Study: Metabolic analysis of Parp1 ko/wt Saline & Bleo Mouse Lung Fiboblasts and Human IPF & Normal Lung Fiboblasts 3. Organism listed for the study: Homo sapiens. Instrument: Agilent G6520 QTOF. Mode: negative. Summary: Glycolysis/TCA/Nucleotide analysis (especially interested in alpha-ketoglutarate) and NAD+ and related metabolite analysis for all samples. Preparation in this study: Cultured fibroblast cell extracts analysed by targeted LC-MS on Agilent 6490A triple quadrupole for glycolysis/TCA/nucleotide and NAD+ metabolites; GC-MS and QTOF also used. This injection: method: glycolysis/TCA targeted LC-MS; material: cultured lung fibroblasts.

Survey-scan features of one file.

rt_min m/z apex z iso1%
25.24 272.881 8.2e2 - -
25.26 332.912 1.2e3 - -
25.26 757.978 4.8e2 - -
25.27 372.971 5.7e2 - -
25.31 274.879 5.2e2 - -
25.32 272.884 1.0e3 - -
25.32 395.865 5.4e2 - -
25.34 173.076 5.9e2 - -
25.36 194.906 1.2e3 - -
25.36 534.803 5.1e2 - -
25.37 292.891 1.1e3 - -
25.37 193.053 9.3e2 - -
25.37 256.234 9.1e2 - -
25.37 196.904 5.8e2 - -
25.37 441.866 5.3e2 - -
25.39 259.923 1.1e3 - -
25.39 191.020 9.9e2 - -
25.39 276.933 9.3e2 - -
25.39 958.230 8.2e2 - -
25.39 284.267 5.6e2 - -
25.39 487.285 5.0e2 - -
25.41 432.930 6.2e2 - -
25.42 116.965 9.3e2 - -
25.42 978.975 7.9e2 - -
25.42 285.097 7.9e2 - -
25.42 115.075 5.9e2 - -
25.44 311.907 8.9e2 - -
25.44 310.902 8.7e2 - -
25.44 338.895 8.6e2 - -
25.44 214.915 6.3e2 - -
25.46 171.136 6.8e2 - -
25.49 186.971 1.1e3 - -
25.51 143.107 5.6e2 - -
25.52 176.974 5.0e2 - -
25.56 1005.969 9.6e2 - -
25.56 208.071 6.7e2 - -
25.56 285.046 5.0e2 - -
25.56 196.901 4.8e2 - -
25.59 137.935 5.3e2 - -
25.61 259.921 1.1e3 - -
